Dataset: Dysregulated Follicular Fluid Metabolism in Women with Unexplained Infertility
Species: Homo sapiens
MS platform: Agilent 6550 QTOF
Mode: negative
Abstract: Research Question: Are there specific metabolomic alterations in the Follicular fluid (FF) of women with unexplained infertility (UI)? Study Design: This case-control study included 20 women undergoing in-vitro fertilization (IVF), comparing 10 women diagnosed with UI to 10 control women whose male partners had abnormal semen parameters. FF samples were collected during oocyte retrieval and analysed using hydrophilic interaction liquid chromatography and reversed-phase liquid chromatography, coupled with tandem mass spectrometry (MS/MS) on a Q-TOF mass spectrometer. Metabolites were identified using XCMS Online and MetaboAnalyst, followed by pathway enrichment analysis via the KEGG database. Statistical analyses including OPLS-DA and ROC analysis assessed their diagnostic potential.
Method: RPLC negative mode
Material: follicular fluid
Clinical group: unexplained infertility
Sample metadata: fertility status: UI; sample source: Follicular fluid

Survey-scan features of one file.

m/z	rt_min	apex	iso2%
121.0616	5.45	3.5e3	-
315.1897	5.45	3.3e3	-
519.1109	5.45	2.2e3	-
292.9805	5.45	2.2e3	-
267.1686	5.45	2.1e3	-
257.1840	5.45	2.0e3	-
241.1541	5.45	1.9e3	-
432.9994	5.45	1.8e3	-
305.2052	5.45	1.7e3	-
453.1430	5.45	1.5e3	-
352.0800	5.45	1.5e3	-
240.9863	5.45	1.4e3	-
521.1126	5.45	1.4e3	-
449.1279	5.45	1.3e3	-
398.9953	5.45	1.3e3	-
899.3745	5.45	1.3e3	-
379.1773	5.45	1.2e3	-
236.9849	5.45	1.1e3	-
483.1501	5.45	1.1e3	-
255.1686	5.45	1.1e3	-
897.3636	5.45	1.0e3	-
270.9827	5.45	1.0e3	-
291.1900	5.45	9.9e2	-
135.0397	5.45	9.7e2	-
543.2688	5.45	9.4e2	-
166.9893	5.45	9.2e2	-
415.1855	5.45	8.9e2	-
841.4216	5.54	6.1e3	15
817.4236	5.54	5.4e3	-
297.1791	5.54	3.5e3	-
327.2097	5.54	3.3e3	-
839.4059	5.54	3.2e3	-
316.1961	5.54	2.6e3	-
477.2007	5.54	2.6e3	-
447.1304	5.54	2.5e3	-
431.1601	5.54	2.4e3	-
733.3155	5.54	2.3e3	-
382.9935	5.54	2.2e3	-
264.9873	5.54	1.8e3	-
298.1841	5.54	1.7e3	-
585.0826	5.54	1.6e3	-
909.5070	5.54	1.5e3	-
305.2022	5.54	1.4e3	-
455.1431	5.54	1.3e3	-
288.9865	5.54	1.2e3	-
229.1537	5.54	1.1e3	-
503.1323	5.54	1.1e3	-
258.9945	5.54	1.1e3	-
507.1926	5.54	1.0e3	-
426.9997	5.54	1.0e3	-
424.1993	5.54	1.0e3	-
285.1800	5.60	5.8e3	-
269.1838	5.60	3.9e3	-
331.1829	5.60	3.1e3	-
313.1739	5.60	2.9e3	-
377.1804	5.60	2.8e3	-
321.2013	5.60	2.7e3	-
697.3097	5.60	2.3e3	35
523.1154	5.60	2.1e3	-
355.1511	5.60	2.1e3	-
428.9954	5.60	1.6e3	-
365.1875	5.60	1.4e3	-
232.9801	5.60	1.4e3	-
214.9880	5.60	1.3e3	-
268.9884	5.60	1.3e3	-
294.9862	5.60	1.3e3	-
274.9911	5.60	1.2e3	-
549.2699	5.60	1.2e3	-
475.1853	5.60	1.1e3	-
585.2804	5.60	9.3e2	-
546.2903	5.60	8.4e2	-
661.3311	5.60	7.6e2	-
630.2275	5.60	7.0e2	-
307.2211	5.68	5.9e3	-
381.1313	5.68	5.8e3	-
136.8875	5.68	2.0e3	-
259.1996	5.68	1.8e3	-
273.1822	5.68	1.8e3	-
345.1403	5.68	1.6e3	-
296.9894	5.68	1.6e3	-
445.1145	5.68	1.0e3	-
706.3970	5.74	4.1e3	-
351.1202	5.74	3.7e3	-
462.1687	5.74	3.6e3	-
363.2078	5.74	2.4e3	-
122.0205	5.74	2.0e3	-
278.9817	5.74	1.9e3	-
501.1297	5.74	1.6e3	-
365.1366	5.74	1.5e3	-
384.9961	5.74	1.5e3	-
479.2178	5.74	1.4e3	-
867.4418	5.74	1.4e3	-
573.2728	5.74	1.4e3	-
398.9885	5.74	1.4e3	-
857.3117	5.74	1.2e3	-
705.3873	5.74	1.1e3	-
541.2050	5.74	1.1e3	-
727.3698	5.74	9.6e2	-
520.9962	5.74	8.8e2	-
799.3574	5.80	6.0e3	22
